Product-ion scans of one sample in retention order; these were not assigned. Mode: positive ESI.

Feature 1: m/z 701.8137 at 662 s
117.0946 [0.06]; 175.1365 [0.05]
226.9555 [0.05]; 233.1776 [0.04]
380.2518 [0.05]; 389.2526 [0.05]
402.2636 [0.05]; 409.2706 [0.05]
431.2808 [0.07]; 433.2786 [0.07]
438.2921 [0.08]; 447.2925 [0.06]
460.3018 [0.05]; 467.3105 [0.05]
467.8128 [0.04]; 489.3219 [0.05]
491.3194 [0.04]; 496.3302 [0.05]
505.3351 [0.05]; 518.3427 [0.04]
547.3655 [0.04]; 563.3765 [0.04]
621.4161 [0.04]; 665.4434 [0.04]
679.4598 [0.06]; 698.9576 [0.05]
699.4714 [0.05]; 701.8145 [1.00]

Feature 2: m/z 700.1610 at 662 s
117.0962 [0.83]; 157.1086 [0.40]
157.1267 [0.55]; 175.1368 [0.76]
226.9552 [1.00]; 233.1761 [0.42]
375.2365 [0.56]; 380.2458 [0.43]
389.2548 [0.67]; 402.2592 [0.55]
409.2663 [0.38]; 431.2823 [0.53]
433.2795 [0.60]; 438.2920 [0.58]
447.2971 [0.81]; 460.3015 [0.79]
467.3102 [0.43]; 489.3222 [0.59]
491.3219 [0.46]; 496.3283 [0.49]
518.3486 [0.41]; 563.3775 [0.67]
607.4034 [0.57]; 621.4165 [0.82]
665.4460 [0.43]; 679.4601 [0.60]
696.9658 [0.49]; 698.4557 [0.93]

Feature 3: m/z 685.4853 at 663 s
87.0504 [0.31]; 117.0945 [0.58]
157.1252 [0.22]; 175.1371 [0.35]
186.1306 [0.22]; 233.1771 [0.23]
380.2502 [0.32]; 389.2506 [0.43]
409.2679 [0.39]; 409.7694 [0.27]
438.2898 [0.36]; 447.2961 [0.64]
448.3010 [0.23]; 467.3103 [0.50]
467.8127 [0.29]; 496.3350 [0.33]
505.3365 [0.40]; 525.3560 [0.27]
554.3756 [0.33]; 563.3767 [0.47]
621.4203 [0.52]; 667.4607 [0.39]
679.4639 [0.56]; 680.4623 [0.26]
681.9564 [0.22]; 682.1312 [0.44]
682.4640 [1.00]; 682.7990 [0.32]

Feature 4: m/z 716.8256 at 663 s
117.0960 [0.11]; 175.1388 [0.05]
233.1773 [0.05]; 380.2524 [0.05]
389.2517 [0.05]; 395.2532 [0.05]
424.2706 [0.06]; 433.2781 [0.05]
438.2892 [0.05]; 438.7929 [0.06]
447.2914 [0.06]; 453.2975 [0.07]
482.3178 [0.08]; 489.3177 [0.05]
505.3333 [0.07]; 511.3362 [0.06]
540.3592 [0.06]; 563.3780 [0.06]
621.4190 [0.06]; 651.4277 [0.06]
679.4592 [0.07]; 709.4702 [0.06]
710.4813 [0.05]; 713.9838 [0.14]
714.2316 [0.19]; 714.4818 [0.18]
714.7380 [0.13]; 716.8240 [1.00]

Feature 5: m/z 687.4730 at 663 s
115.0819 [0.05]; 117.0956 [0.10]
157.1248 [0.05]; 175.1380 [0.08]
186.1288 [0.07]; 313.2010 [0.06]
380.2464 [0.12]; 380.7515 [0.06]
389.2534 [0.15]; 409.2693 [0.12]
438.2919 [0.12]; 438.7920 [0.07]
447.2941 [0.15]; 467.3086 [0.15]
467.8116 [0.07]; 496.3315 [0.10]
505.3372 [0.12]; 525.3521 [0.06]
554.3723 [0.06]; 563.3774 [0.08]
621.4132 [0.11]; 667.4550 [0.10]
667.7914 [0.09]; 668.1252 [0.06]
679.4612 [0.12]; 680.4618 [0.05]
685.7037 [0.05]; 687.4729 [1.00]

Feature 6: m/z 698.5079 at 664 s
87.0494 [0.49]; 115.0802 [0.55]
117.0964 [0.72]; 175.1377 [0.72]
375.2390 [0.48]; 380.2474 [0.53]
389.2505 [0.57]; 402.2609 [0.67]
409.2714 [0.75]; 431.2816 [0.61]
433.2772 [0.75]; 438.2891 [0.50]
447.2927 [0.79]; 460.3021 [1.00]
467.3114 [0.74]; 489.3228 [0.58]
496.3329 [0.54]; 505.3359 [0.70]
525.3538 [0.61]; 549.3609 [0.47]
563.3768 [0.56]; 607.4031 [0.58]
621.4162 [0.63]; 665.4476 [0.46]
679.4634 [0.77]; 696.4628 [0.50]
696.7177 [0.75]; 696.9640 [0.50]

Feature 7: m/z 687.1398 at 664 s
99.0853 [0.04]; 117.0956 [0.07]
157.1089 [0.04]; 175.1373 [0.07]
186.1283 [0.05]; 233.1776 [0.04]
313.2047 [0.05]; 351.2276 [0.06]
380.2506 [0.08]; 389.2512 [0.11]
409.2711 [0.11]; 409.7725 [0.04]
438.2898 [0.09]; 438.7910 [0.05]
447.2957 [0.13]; 467.3109 [0.09]
467.8107 [0.06]; 496.3348 [0.07]
496.8349 [0.05]; 505.3358 [0.11]
525.3547 [0.06]; 563.3757 [0.08]
621.4193 [0.08]; 622.4232 [0.04]
679.4591 [0.10]; 680.4617 [0.04]
685.4539 [0.04]; 687.1390 [1.00]

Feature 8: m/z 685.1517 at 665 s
87.0495 [0.46]; 117.0953 [0.81]
175.1376 [0.48]; 233.1777 [0.41]
313.1993 [0.34]; 351.2293 [0.33]
380.2472 [0.54]; 389.2527 [0.88]
409.2704 [0.58]; 409.7701 [0.40]
438.2907 [0.85]; 438.7922 [0.43]
447.2963 [0.81]; 467.3112 [0.78]
467.8163 [0.46]; 496.3313 [0.58]
496.8305 [0.35]; 505.3362 [0.83]
525.3575 [0.33]; 554.3723 [0.52]
563.3763 [0.79]; 621.4175 [0.92]
679.4628 [1.00]; 680.4655 [0.32]
681.7137 [0.33]; 682.1349 [0.39]
682.4649 [0.53]; 682.8021 [0.36]

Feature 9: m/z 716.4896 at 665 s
81.0371 [0.04]; 99.0871 [0.04]
117.0961 [0.06]; 233.1780 [0.04]
351.2274 [0.04]; 366.2303 [0.05]
380.2503 [0.06]; 419.2623 [0.04]
424.2722 [0.04]; 424.7707 [0.04]
438.2909 [0.05]; 447.2949 [0.05]
453.2909 [0.04]; 467.3146 [0.06]
482.3209 [0.04]; 496.3312 [0.06]
505.3356 [0.06]; 593.3882 [0.04]
621.4190 [0.05]; 696.7161 [0.05]
703.4848 [0.04]; 709.4613 [0.04]
713.9842 [0.18]; 714.2350 [0.19]
714.4871 [0.17]; 714.7352 [0.11]
714.9885 [0.06]; 716.4896 [1.00]

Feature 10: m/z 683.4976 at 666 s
87.0496 [0.45]; 117.0957 [0.79]
157.1264 [0.36]; 175.1371 [0.44]
186.1276 [0.36]; 380.2495 [0.47]
389.2528 [0.65]; 409.2689 [0.67]
409.7753 [0.32]; 438.2902 [0.69]
447.2942 [1.00]; 448.2993 [0.38]
467.3117 [0.67]; 467.8139 [0.44]
496.3322 [0.63]; 496.8328 [0.39]
505.3351 [0.79]; 525.3530 [0.40]
525.8537 [0.30]; 554.3727 [0.34]
563.3781 [0.73]; 621.4205 [0.69]
679.4595 [0.96]; 680.4612 [0.50]
680.9631 [0.60]; 681.2155 [0.70]
681.4703 [0.73]; 681.7175 [0.38]

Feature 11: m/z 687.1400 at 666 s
87.0494 [0.03]; 117.0962 [0.07]
157.1086 [0.03]; 175.1375 [0.05]
186.1292 [0.03]; 313.2039 [0.03]
380.2486 [0.06]; 389.2534 [0.09]
409.2697 [0.10]; 409.7751 [0.04]
438.2902 [0.10]; 438.7923 [0.05]
447.2955 [0.11]; 448.3000 [0.03]
467.3126 [0.10]; 467.8148 [0.05]
496.3333 [0.08]; 496.8337 [0.03]
505.3347 [0.08]; 506.3410 [0.03]
525.3530 [0.05]; 525.8574 [0.03]
554.3776 [0.04]; 563.3790 [0.07]
621.4189 [0.08]; 679.4630 [0.09]
680.4655 [0.04]; 687.1394 [1.00]

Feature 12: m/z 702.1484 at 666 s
117.0963 [0.09]; 175.1382 [0.06]
226.9553 [0.05]; 375.2393 [0.06]
380.2486 [0.06]; 389.2545 [0.08]
402.2619 [0.06]; 409.2733 [0.09]
409.7711 [0.05]; 431.2864 [0.08]
433.2781 [0.06]; 438.2917 [0.08]
438.7914 [0.06]; 447.2949 [0.07]
460.3055 [0.07]; 460.8050 [0.05]
467.3108 [0.07]; 489.3267 [0.08]
491.3234 [0.05]; 496.3338 [0.05]
505.3377 [0.07]; 518.3455 [0.06]
607.4049 [0.07]; 621.4222 [0.08]
665.4465 [0.06]; 679.4598 [0.07]
698.9658 [0.06]; 702.1505 [1.00]

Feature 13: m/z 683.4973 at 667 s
87.0497 [0.29]; 117.0958 [0.66]
157.1094 [0.31]; 175.1378 [0.43]
233.1782 [0.35]; 313.2033 [0.36]
380.2477 [0.54]; 389.2526 [0.71]
409.2716 [0.77]; 409.7712 [0.38]
438.2904 [0.75]; 438.7928 [0.40]
447.2957 [1.00]; 467.3133 [0.65]
467.8156 [0.32]; 496.3321 [0.59]
496.8365 [0.44]; 505.3361 [0.74]
525.3575 [0.42]; 563.3772 [0.71]
621.4203 [0.63]; 679.4597 [0.84]
680.4671 [0.44]; 680.7174 [0.31]
680.9639 [0.57]; 681.2148 [0.66]
681.4697 [0.53]; 681.7143 [0.33]

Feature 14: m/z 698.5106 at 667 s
117.0960 [0.80]; 175.1374 [0.55]
233.1785 [0.39]; 313.2005 [0.31]
375.2368 [0.32]; 380.2508 [0.48]
389.2552 [0.43]; 402.2623 [0.56]
409.2710 [0.53]; 431.2818 [0.71]
433.2801 [0.49]; 438.2902 [0.48]
447.2967 [0.74]; 460.3058 [0.56]
467.3120 [0.46]; 489.3240 [0.50]
496.3320 [0.38]; 505.3391 [0.55]
525.3520 [0.36]; 547.3586 [0.35]
563.3807 [0.42]; 607.4011 [0.37]
621.4239 [0.40]; 665.4425 [0.34]
679.4598 [0.42]; 696.4623 [0.75]
696.7179 [1.00]; 696.9671 [0.86]

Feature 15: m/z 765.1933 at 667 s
87.0496 [0.04]; 117.0965 [0.06]
157.1275 [0.04]; 175.1382 [0.04]
226.9556 [0.04]; 381.2349 [0.04]
389.2514 [0.04]; 409.2716 [0.03]
410.2596 [0.04]; 438.2919 [0.04]
439.2815 [0.05]; 447.2994 [0.05]
449.2747 [0.03]; 467.3110 [0.04]
468.2997 [0.06]; 497.3211 [0.05]
505.3313 [0.04]; 563.3818 [0.03]
583.3920 [0.03]; 584.3839 [0.04]
613.4092 [0.04]; 679.4608 [0.04]
681.4407 [0.03]; 737.5009 [0.05]
739.4810 [0.04]; 761.7684 [0.03]
763.5069 [0.04]; 765.1912 [1.00]

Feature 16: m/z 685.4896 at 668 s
87.0498 [0.30]; 117.0967 [0.69]
157.1271 [0.32]; 175.1375 [0.55]
186.1301 [0.26]; 233.1789 [0.33]
313.2043 [0.33]; 331.2128 [0.32]
351.2303 [0.30]; 380.2498 [0.58]
389.2552 [0.67]; 409.2706 [0.73]
409.7748 [0.33]; 438.2908 [0.66]
438.7939 [0.36]; 447.2957 [1.00]
467.3135 [0.74]; 467.8127 [0.35]
496.3348 [0.55]; 496.8353 [0.36]
505.3373 [0.77]; 525.3539 [0.41]
554.3753 [0.31]; 563.3799 [0.80]
621.4235 [0.69]; 622.4240 [0.28]
679.4642 [0.93]; 680.4692 [0.29]

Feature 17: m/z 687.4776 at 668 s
117.0960 [0.08]; 157.1093 [0.05]
175.1381 [0.05]; 313.2037 [0.06]
351.2271 [0.05]; 380.2501 [0.09]
389.2544 [0.11]; 409.2704 [0.14]
409.7727 [0.06]; 438.2926 [0.13]
438.7922 [0.06]; 447.2958 [0.13]
467.3120 [0.13]; 467.8173 [0.06]
496.3342 [0.10]; 496.8349 [0.06]
505.3369 [0.11]; 525.3545 [0.08]
525.8556 [0.05]; 554.3789 [0.05]
563.3802 [0.11]; 621.4224 [0.11]
679.4628 [0.13]; 680.4662 [0.06]
685.4595 [0.05]; 685.7070 [0.06]
685.9622 [0.06]; 687.4763 [1.00]

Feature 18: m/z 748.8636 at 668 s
87.0488 [0.47]; 99.0878 [0.50]
117.0969 [1.00]; 157.1272 [0.78]
175.1380 [0.66]; 359.2288 [0.47]
388.2460 [0.54]; 409.2722 [0.43]
417.2723 [0.45]; 424.2750 [0.41]
438.2899 [0.70]; 446.2880 [0.74]
447.2972 [0.59]; 467.3153 [0.51]
475.3086 [0.65]; 482.3113 [0.53]
496.3382 [0.50]; 505.3417 [0.45]
511.3365 [0.41]; 533.3494 [0.70]
562.3746 [0.43]; 579.3766 [0.42]
621.4199 [0.78]; 637.4175 [0.42]
679.4630 [0.73]; 695.4551 [0.42]
737.5035 [0.65]; 745.8377 [0.51]

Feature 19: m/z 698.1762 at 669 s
87.0505 [0.42]; 117.0964 [1.00]
157.1080 [0.42]; 157.1286 [0.44]
226.9562 [0.55]; 373.2451 [0.41]
380.2557 [0.52]; 389.2545 [0.50]
402.2639 [0.46]; 409.2711 [0.66]
431.2777 [0.47]; 433.2828 [0.54]
438.2936 [0.55]; 438.7921 [0.41]
447.2971 [0.60]; 460.3038 [0.55]
467.3162 [0.66]; 489.3238 [0.64]
491.3237 [0.54]; 505.3331 [0.53]
549.3638 [0.46]; 563.3798 [0.52]
621.4200 [0.66]; 665.4476 [0.63]
679.4608 [0.65]; 695.2350 [0.50]
695.4799 [0.75]; 696.4704 [1.00]

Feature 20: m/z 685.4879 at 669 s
87.0497 [0.37]; 117.0958 [0.69]
157.1269 [0.21]; 175.1371 [0.41]
186.1277 [0.25]; 233.1778 [0.38]
313.2008 [0.21]; 331.2127 [0.23]
351.2275 [0.26]; 371.2433 [0.25]
380.2502 [0.38]; 389.2529 [0.65]
409.2703 [0.56]; 409.7701 [0.27]
438.2909 [0.69]; 438.7930 [0.29]
447.2951 [1.00]; 467.3117 [0.57]
467.8131 [0.32]; 496.3318 [0.64]
505.3371 [0.66]; 525.3520 [0.34]
554.3724 [0.30]; 563.3770 [0.76]
564.3825 [0.26]; 621.4182 [0.75]
679.4603 [0.77]; 680.4636 [0.34]

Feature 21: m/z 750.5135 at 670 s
87.0498 [0.03]; 117.0950 [0.08]
157.1285 [0.04]; 175.1378 [0.05]
186.1287 [0.03]; 233.1797 [0.03]
388.2461 [0.03]; 389.2546 [0.03]
405.2505 [0.03]; 409.2763 [0.04]
417.2683 [0.05]; 438.2901 [0.04]
446.2830 [0.06]; 447.2968 [0.06]
467.3130 [0.06]; 475.3034 [0.05]
482.3240 [0.03]; 504.3305 [0.05]
505.3327 [0.07]; 533.3481 [0.04]
562.3757 [0.05]; 563.3807 [0.04]
621.4193 [0.04]; 637.4127 [0.03]
679.4572 [0.05]; 695.4550 [0.05]
737.5028 [0.05]; 750.5146 [1.00]

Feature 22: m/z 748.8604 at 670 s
87.0499 [0.37]; 99.0867 [0.37]
115.0800 [0.35]; 117.0951 [1.00]
133.0923 [0.38]; 157.1243 [0.37]
175.1368 [0.55]; 233.1796 [0.49]
380.2478 [0.42]; 388.2456 [0.58]
389.2537 [0.48]; 409.2719 [0.43]
417.2653 [0.47]; 438.2928 [0.38]
446.2968 [0.38]; 447.2944 [0.55]
467.3090 [0.42]; 475.3111 [0.47]
482.3197 [0.35]; 504.3276 [0.55]
505.3391 [0.51]; 533.3522 [0.45]
563.3767 [0.50]; 579.3752 [0.35]
621.4115 [0.43]; 679.4618 [0.57]
695.4568 [0.43]; 737.5042 [0.49]

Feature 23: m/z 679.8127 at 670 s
87.0499 [0.32]; 99.0854 [0.32]
115.0798 [0.36]; 117.0959 [0.65]
157.1258 [0.30]; 175.1368 [0.58]
186.1289 [0.41]; 233.1765 [0.27]
313.2007 [0.29]; 371.2450 [0.33]
380.2505 [0.39]; 389.2536 [0.75]
409.2695 [0.59]; 438.2909 [0.78]
447.2957 [1.00]; 467.3147 [0.65]
496.3304 [0.52]; 505.3382 [0.78]
525.3559 [0.38]; 554.3734 [0.38]
563.3772 [0.74]; 564.3809 [0.27]
621.4195 [0.76]; 622.4165 [0.27]
677.2172 [0.47]; 677.4111 [0.72]
677.4633 [0.69]; 677.7112 [0.33]

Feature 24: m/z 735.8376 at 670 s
99.0858 [0.05]; 117.0960 [0.06]
157.1270 [0.04]; 175.1380 [0.05]
186.1284 [0.06]; 226.9555 [0.07]
233.1765 [0.05]; 389.2535 [0.04]
395.2556 [0.06]; 409.2688 [0.07]
424.2776 [0.07]; 438.2893 [0.07]
447.2976 [0.10]; 453.2915 [0.07]
467.3094 [0.05]; 482.3185 [0.07]
482.8131 [0.05]; 496.3292 [0.08]
505.3322 [0.04]; 511.3379 [0.04]
563.3793 [0.04]; 593.3859 [0.04]
621.4166 [0.05]; 651.4377 [0.04]
679.4572 [0.05]; 687.1321 [0.07]
709.4786 [0.05]; 735.8390 [1.00]

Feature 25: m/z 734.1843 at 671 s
87.0495 [0.54]; 117.0965 [0.91]
157.1263 [0.66]; 175.1385 [0.77]
186.1273 [0.62]; 226.9568 [0.86]
233.1779 [0.48]; 366.2382 [0.45]
380.2538 [0.48]; 409.2730 [0.49]
419.2593 [0.78]; 424.2761 [0.71]
438.2885 [0.76]; 447.2920 [1.00]
453.2907 [0.48]; 467.3118 [0.48]
477.3024 [0.48]; 482.3141 [0.50]
505.3347 [0.75]; 511.3341 [0.57]
535.3477 [0.45]; 540.3568 [0.53]
563.3798 [0.51]; 593.3924 [0.44]
621.4268 [0.51]; 679.4601 [0.78]
686.8091 [0.63]; 687.1335 [0.42]

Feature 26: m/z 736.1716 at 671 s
99.0846 [0.06]; 117.0953 [0.08]
157.1269 [0.10]; 175.1361 [0.10]
226.9534 [0.07]; 380.2467 [0.05]
389.2494 [0.07]; 395.2559 [0.10]
409.2690 [0.06]; 419.2619 [0.05]
424.2726 [0.06]; 438.2878 [0.10]
453.2948 [0.06]; 467.3073 [0.09]
482.3162 [0.08]; 496.3368 [0.07]
505.3380 [0.07]; 511.3396 [0.06]
511.8431 [0.06]; 525.3494 [0.06]
540.3562 [0.07]; 554.8730 [0.06]
593.3849 [0.05]; 621.4152 [0.08]
679.4534 [0.07]; 687.1348 [0.06]
687.4795 [0.07]; 736.1713 [1.00]

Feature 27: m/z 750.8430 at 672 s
117.0958 [0.07]; 175.1369 [0.06]
380.2500 [0.06]; 388.2456 [0.05]
389.2466 [0.06]; 409.2697 [0.04]
417.2633 [0.07]; 438.2892 [0.07]
446.2898 [0.07]; 447.2946 [0.08]
463.2919 [0.05]; 467.3120 [0.05]
475.3066 [0.09]; 475.8121 [0.05]
496.3297 [0.04]; 504.3283 [0.08]
505.3310 [0.07]; 511.3372 [0.04]
533.3508 [0.08]; 562.3770 [0.06]
563.3751 [0.06]; 583.3946 [0.05]
621.4148 [0.05]; 637.4195 [0.05]
679.4567 [0.06]; 695.4545 [0.06]
737.4942 [0.06]; 750.8452 [1.00]

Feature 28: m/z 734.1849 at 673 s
99.0851 [0.44]; 117.0956 [1.00]
175.1357 [0.68]; 186.1280 [0.42]
226.9568 [0.60]; 233.1803 [0.55]
389.2535 [0.53]; 395.2556 [0.42]
409.2683 [0.61]; 419.2647 [0.54]
424.2729 [0.43]; 438.2899 [0.61]
447.2950 [0.73]; 453.2946 [0.79]
467.3109 [0.56]; 477.3048 [0.63]
482.3138 [0.54]; 496.3316 [0.57]
496.8314 [0.47]; 505.3344 [0.64]
511.3325 [0.48]; 525.3531 [0.50]
540.3572 [0.62]; 563.3749 [0.49]
621.4197 [0.45]; 651.4330 [0.68]
679.4590 [0.60]; 709.4750 [0.62]

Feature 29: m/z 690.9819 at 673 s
686.8007 [0.03]; 687.1402 [0.22]
687.4728 [1.00]; 687.8086 [0.59]
688.1436 [0.23]; 688.2197 [0.04]
688.4772 [0.11]

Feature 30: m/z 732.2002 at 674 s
99.0857 [0.57]; 115.0803 [0.51]
117.0960 [1.00]; 157.1268 [0.54]
175.1378 [0.87]; 226.9558 [0.48]
380.2566 [0.50]; 389.2547 [0.54]
409.2704 [0.61]; 419.2647 [0.76]
424.2783 [0.59]; 447.2897 [0.70]
453.2922 [0.61]; 467.3118 [0.87]
482.3175 [0.68]; 482.8168 [0.61]
496.3357 [0.67]; 505.3315 [0.62]
511.3352 [0.83]; 540.3568 [0.62]
554.3798 [0.49]; 563.3789 [0.71]
621.4220 [0.55]; 679.4545 [0.73]
687.1390 [0.53]; 709.4690 [0.55]
728.7499 [0.73]; 728.9951 [0.86]

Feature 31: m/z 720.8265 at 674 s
117.0959 [0.09]; 175.1384 [0.07]
226.9535 [0.06]; 233.1786 [0.08]
373.2390 [0.05]; 380.2455 [0.06]
402.2657 [0.07]; 409.2698 [0.09]
431.2832 [0.10]; 433.2766 [0.08]
438.2893 [0.13]; 447.2923 [0.08]
460.3014 [0.07]; 460.8077 [0.07]
467.3111 [0.07]; 467.8215 [0.05]
491.3224 [0.06]; 496.3286 [0.08]
505.3364 [0.09]; 563.3824 [0.07]
701.4840 [0.09]; 701.8185 [0.06]
702.9849 [0.06]; 703.2220 [0.06]
717.4960 [0.09]; 717.7379 [0.08]
717.9945 [0.05]; 720.8286 [1.00]

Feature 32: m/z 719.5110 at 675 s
99.0871 [0.79]; 117.0961 [1.00]
157.1265 [0.64]; 186.1278 [0.54]
375.2415 [0.58]; 389.2554 [0.65]
409.2722 [0.95]; 438.2897 [0.81]
447.2959 [0.56]; 467.8154 [0.63]
491.3185 [0.57]; 496.3312 [0.59]
505.3365 [0.72]; 525.3414 [0.70]
547.3591 [0.54]; 563.3745 [0.57]
576.8896 [0.53]; 607.4018 [0.49]
621.4200 [0.53]; 665.4453 [0.54]
679.4612 [0.79]; 703.2286 [0.66]
716.1554 [0.74]; 716.4844 [0.69]
716.8163 [0.63]; 717.4949 [0.99]
717.7389 [0.64]; 717.9847 [0.54]

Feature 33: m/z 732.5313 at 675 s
87.0492 [0.51]; 117.0959 [1.00]
157.1263 [0.54]; 175.1379 [0.67]
186.1288 [0.61]; 226.9568 [0.59]
366.2332 [0.55]; 389.2548 [0.58]
395.2548 [0.67]; 409.2699 [0.54]
419.2666 [0.44]; 424.2752 [0.81]
438.2894 [0.61]; 447.2928 [0.83]
453.2984 [0.72]; 467.3105 [0.68]
477.3085 [0.64]; 482.3138 [0.88]
482.8157 [0.43]; 505.3376 [0.72]
511.3349 [0.95]; 525.3550 [0.70]
540.3604 [0.45]; 563.3788 [0.56]
569.3834 [0.50]; 593.3902 [0.43]
679.4578 [0.51]; 728.9981 [0.63]

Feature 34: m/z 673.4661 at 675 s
87.0494 [0.21]; 115.0806 [0.16]
117.0978 [0.11]; 157.1261 [0.13]
175.1380 [0.20]; 380.2427 [0.10]
389.2466 [0.12]; 447.2933 [0.29]
460.2924 [0.10]; 467.3127 [0.18]
468.3046 [0.10]; 483.3159 [0.10]
496.3206 [0.13]; 505.3327 [0.10]
519.3455 [0.10]; 547.3694 [0.12]
554.3694 [0.11]; 621.4245 [0.11]
669.9438 [0.88]; 670.2090 [0.79]
670.4521 [1.00]; 670.7126 [0.36]
670.9500 [0.35]; 671.2023 [0.17]
671.4522 [0.15]

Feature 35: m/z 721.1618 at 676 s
87.0491 [0.05]; 117.0964 [0.11]
175.1366 [0.04]; 186.1280 [0.06]
351.2299 [0.04]; 375.2378 [0.06]
402.2636 [0.05]; 409.2722 [0.05]
431.2862 [0.05]; 433.2759 [0.05]
438.2917 [0.06]; 447.3018 [0.07]
460.3065 [0.05]; 460.8083 [0.05]
467.3098 [0.06]; 467.8147 [0.05]
489.3237 [0.05]; 491.3206 [0.05]
496.3347 [0.08]; 505.3341 [0.05]
518.3480 [0.06]; 549.3594 [0.06]
563.3781 [0.05]; 665.4464 [0.04]
679.4515 [0.06]; 717.7336 [0.04]
717.9889 [0.04]; 721.1631 [1.00]

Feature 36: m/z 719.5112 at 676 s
87.0509 [0.60]; 117.0956 [0.83]
175.1358 [0.80]; 371.2455 [0.63]
375.2353 [0.57]; 389.2553 [0.54]
402.2605 [0.60]; 431.7893 [0.56]
433.2795 [0.70]; 438.2937 [0.91]
447.2905 [1.00]; 460.3069 [0.96]
467.3147 [0.77]; 489.3188 [0.84]
496.3380 [0.75]; 505.3355 [0.83]
518.3467 [0.72]; 525.3559 [0.57]
547.3632 [0.55]; 554.3711 [0.63]
563.3760 [0.81]; 607.4056 [0.60]
679.4612 [0.64]; 716.1662 [0.55]
716.4896 [0.65]; 717.4924 [0.59]
717.7400 [0.92]; 717.9875 [0.99]

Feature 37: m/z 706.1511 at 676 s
87.0490 [0.08]; 117.0970 [0.07]
215.1512 [0.05]; 226.9554 [0.15]
351.2292 [0.06]; 380.2488 [0.08]
389.2552 [0.07]; 409.2704 [0.09]
438.2913 [0.08]; 447.2931 [0.10]
467.3131 [0.10]; 496.3325 [0.09]
505.3358 [0.09]; 525.3564 [0.06]
563.3824 [0.06]; 621.4208 [0.09]
679.4604 [0.09]; 686.8032 [0.22]
687.1422 [0.21]; 687.4723 [0.16]
687.8088 [0.08]; 702.4865 [0.08]
702.9810 [0.15]; 703.2276 [0.22]
703.4792 [0.18]; 703.7302 [0.16]
703.9812 [0.05]; 706.1517 [1.00]

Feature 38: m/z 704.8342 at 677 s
87.0503 [0.26]; 117.0958 [0.22]
158.9684 [0.15]; 175.1381 [0.19]
226.9546 [0.41]; 233.1794 [0.15]
389.2524 [0.16]; 409.2700 [0.22]
438.2904 [0.23]; 447.2961 [0.24]
467.3077 [0.19]; 496.8325 [0.12]
505.3423 [0.17]; 554.3741 [0.15]
563.3770 [0.25]; 621.4197 [0.22]
679.4653 [0.16]; 680.4645 [0.18]
686.8087 [0.28]; 687.1365 [0.41]
687.4705 [0.18]; 701.4805 [0.75]
701.8124 [1.00]; 702.1533 [0.56]
702.4836 [0.45]; 702.9773 [0.41]
703.1581 [0.16]; 703.2239 [0.81]

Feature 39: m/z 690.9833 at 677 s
226.9552 [0.04]; 438.2861 [0.02]
447.2963 [0.03]; 490.3187 [0.02]
496.3348 [0.03]; 525.3492 [0.03]
674.6996 [0.02]; 679.4641 [0.02]
686.8105 [0.03]; 687.1389 [0.20]
687.4744 [1.00]; 687.8103 [0.61]
687.9717 [0.03]; 688.1427 [0.24]
688.2171 [0.05]; 688.4752 [0.14]
688.7255 [0.04]; 688.8126 [0.03]
689.4410 [0.03]

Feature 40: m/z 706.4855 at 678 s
87.0499 [0.07]; 117.0974 [0.05]
175.1370 [0.07]; 226.9550 [0.05]
313.2043 [0.06]; 331.2097 [0.05]
380.2507 [0.08]; 389.2544 [0.07]
409.2690 [0.07]; 438.2912 [0.12]
447.2957 [0.08]; 467.3124 [0.11]
467.8136 [0.05]; 496.3297 [0.10]
505.3390 [0.06]; 554.3778 [0.05]
563.3772 [0.08]; 621.4208 [0.09]
679.4629 [0.09]; 686.8065 [0.12]
687.1370 [0.10]; 687.4744 [0.09]
702.9724 [0.05]; 703.2242 [0.10]
703.4811 [0.09]; 703.7220 [0.07]
704.4735 [0.05]; 706.4850 [1.00]

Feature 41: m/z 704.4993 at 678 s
87.0494 [0.30]; 117.0965 [0.25]
157.1261 [0.33]; 175.1369 [0.48]
186.1294 [0.24]; 226.9562 [0.84]
233.1799 [0.26]; 351.2267 [0.34]
380.2478 [0.33]; 389.2520 [0.56]
409.2673 [0.31]; 438.2920 [0.41]
447.2958 [0.44]; 467.3157 [0.32]
496.3333 [0.38]; 505.3338 [0.40]
525.3506 [0.25]; 525.8574 [0.24]
554.3720 [0.24]; 563.3808 [0.43]
621.4188 [0.40]; 679.4594 [0.37]
686.8026 [0.31]; 701.4807 [0.85]
701.8138 [1.00]; 702.1501 [0.65]
702.4838 [0.32]; 702.9782 [0.70]

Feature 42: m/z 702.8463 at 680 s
87.0507 [0.72]; 117.0967 [0.64]
175.1366 [0.76]; 226.9547 [0.87]
233.1795 [0.34]; 313.2019 [0.37]
351.2274 [0.41]; 380.2502 [0.71]
389.2539 [1.00]; 409.2722 [0.77]
409.7708 [0.34]; 438.2899 [0.93]
438.7944 [0.33]; 447.2968 [0.82]
467.3129 [0.88]; 467.8161 [0.42]
496.3301 [0.72]; 496.8328 [0.45]
505.3348 [0.62]; 525.3558 [0.48]
554.3718 [0.49]; 563.3735 [0.59]
621.4218 [0.67]; 622.4231 [0.32]
679.4574 [0.70]; 680.4763 [0.34]
699.4612 [0.31]; 700.4705 [0.37]

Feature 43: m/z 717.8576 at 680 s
99.0861 [0.48]; 117.0963 [1.00]
175.1368 [0.62]; 373.2422 [0.49]
375.2389 [0.50]; 389.2534 [0.53]
402.2655 [0.59]; 409.2681 [0.61]
431.2827 [0.64]; 431.7839 [0.51]
433.2879 [0.46]; 438.2880 [0.73]
447.2930 [0.90]; 460.3043 [0.56]
467.3142 [0.67]; 489.3305 [0.74]
491.3189 [0.50]; 496.3345 [0.53]
505.3411 [0.65]; 518.3452 [0.67]
518.8448 [0.44]; 525.3517 [0.64]
549.3724 [0.45]; 563.3749 [0.75]
607.4044 [0.66]; 621.4208 [0.84]
679.4675 [0.50]; 714.2332 [0.55]

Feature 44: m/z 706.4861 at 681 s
87.0498 [0.05]; 117.0958 [0.07]
175.1370 [0.05]; 186.1284 [0.04]
226.9549 [0.04]; 233.1796 [0.03]
313.2022 [0.04]; 371.2411 [0.04]
380.2479 [0.07]; 389.2532 [0.08]
409.2684 [0.08]; 438.2906 [0.12]
438.7908 [0.05]; 447.2935 [0.08]
467.3092 [0.09]; 467.8114 [0.05]
496.3337 [0.06]; 496.8344 [0.04]
505.3355 [0.07]; 525.3538 [0.05]
554.3745 [0.04]; 563.3776 [0.07]
583.3947 [0.04]; 621.4164 [0.06]
679.4598 [0.08]; 680.4673 [0.04]
703.2269 [0.05]; 706.4864 [1.00]

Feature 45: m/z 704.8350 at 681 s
87.0501 [0.46]; 99.0857 [0.40]
117.0959 [0.70]; 157.1091 [0.29]
157.1261 [0.36]; 175.1371 [0.53]
226.9547 [0.72]; 233.1775 [0.29]
380.2489 [0.55]; 380.7511 [0.29]
389.2538 [0.67]; 409.2698 [0.84]
438.2906 [1.00]; 438.7889 [0.40]
447.2961 [0.79]; 467.3112 [0.76]
467.8114 [0.36]; 496.3327 [0.55]
496.8342 [0.34]; 505.3402 [0.76]
525.3523 [0.46]; 554.3730 [0.29]
563.3801 [0.72]; 621.4224 [0.58]
679.4617 [0.79]; 701.8161 [0.33]
702.9826 [0.49]; 703.2245 [0.51]

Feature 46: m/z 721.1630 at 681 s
117.0959 [0.04]; 175.1361 [0.03]
389.2537 [0.04]; 402.2625 [0.06]
409.2700 [0.05]; 431.2805 [0.04]
433.2784 [0.05]; 438.2924 [0.05]
447.2968 [0.04]; 460.3037 [0.05]
467.3100 [0.05]; 489.3209 [0.05]
491.3172 [0.04]; 496.3323 [0.03]
496.8306 [0.03]; 505.3327 [0.03]
518.3431 [0.04]; 547.3644 [0.03]
554.3732 [0.03]; 563.3791 [0.03]
607.4007 [0.03]; 621.4205 [0.04]
665.4431 [0.04]; 679.4609 [0.05]
717.7368 [0.03]; 717.9874 [0.03]
718.2325 [0.03]; 721.1620 [1.00]

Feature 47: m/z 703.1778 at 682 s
87.0492 [0.48]; 117.0962 [0.97]
157.1265 [0.36]; 175.1374 [0.55]
186.1293 [0.35]; 226.9562 [0.46]
313.1995 [0.33]; 380.2486 [0.76]
389.2525 [0.71]; 409.2701 [0.78]
409.7743 [0.34]; 438.2920 [0.98]
438.7908 [0.54]; 447.2928 [0.95]
467.3099 [0.93]; 467.8133 [0.48]
496.3317 [1.00]; 496.8340 [0.42]
505.3358 [0.86]; 525.3541 [0.50]
525.8619 [0.43]; 554.3759 [0.46]
563.3771 [0.76]; 621.4177 [0.66]
679.4615 [0.81]; 699.9641 [0.34]
700.2182 [0.40]; 700.4714 [0.40]

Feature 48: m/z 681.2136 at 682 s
108.0924 [0.07]; 117.0954 [0.14]
175.1400 [0.07]; 313.1996 [0.06]
351.2260 [0.07]; 371.2422 [0.07]
380.2454 [0.07]; 381.2412 [0.07]
389.2547 [0.09]; 409.2695 [0.14]
438.2895 [0.12]; 438.7904 [0.08]
447.2947 [0.13]; 467.3171 [0.10]
496.3317 [0.13]; 496.8348 [0.06]
505.3323 [0.10]; 525.3539 [0.12]
554.3697 [0.07]; 563.3738 [0.07]
591.3906 [0.06]; 621.4140 [0.08]
663.9468 [0.08]; 677.7086 [0.11]
677.9583 [0.07]; 678.4119 [0.11]
679.4674 [0.13]; 681.2115 [1.00]

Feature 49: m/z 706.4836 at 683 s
87.0497 [0.04]; 117.0956 [0.05]
175.1361 [0.04]; 186.1277 [0.03]
233.1775 [0.03]; 371.2441 [0.03]
380.2476 [0.06]; 389.2525 [0.06]
409.2693 [0.08]; 409.7692 [0.04]
438.2895 [0.12]; 438.7889 [0.04]
447.2912 [0.08]; 467.3102 [0.07]
467.8114 [0.05]; 496.3290 [0.07]
496.8336 [0.03]; 505.3344 [0.07]
525.3530 [0.05]; 525.8521 [0.03]
554.3734 [0.04]; 563.3755 [0.06]
564.3785 [0.03]; 621.4175 [0.06]
622.4225 [0.03]; 679.4570 [0.06]
680.4601 [0.03]; 706.4836 [1.00]

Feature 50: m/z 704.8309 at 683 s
87.0496 [0.38]; 117.0954 [0.71]
175.1361 [0.50]; 186.1268 [0.35]
226.9535 [0.44]; 233.1783 [0.36]
313.2018 [0.32]; 331.2116 [0.30]
371.2401 [0.31]; 380.2492 [0.40]
389.2529 [0.70]; 409.2684 [0.81]
409.7695 [0.35]; 438.2893 [0.88]
438.7891 [0.37]; 447.2933 [1.00]
467.3107 [0.89]; 467.8103 [0.32]
496.3301 [0.75]; 496.8313 [0.44]
505.3345 [0.81]; 525.3550 [0.43]
525.8549 [0.30]; 554.3691 [0.33]
563.3747 [0.57]; 621.4162 [0.80]
679.4578 [0.86]; 680.4623 [0.32]

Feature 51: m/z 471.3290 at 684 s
135.0076 [0.08]; 469.3155 [0.07]
471.3290 [1.00]

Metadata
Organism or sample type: Mus musculus
MS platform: impact
Infection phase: pre
Health: Chagas disease (infected)
Latitude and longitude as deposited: 32.84 N, 117.26 W
Time: day 0 post-infection
Treatment: Trypanosoma cruzi infection (CL+Luc)
Method: LC-MS C18 positive ESI, maXis Impact
Extract: 50% methanol
Material: feces
Accession: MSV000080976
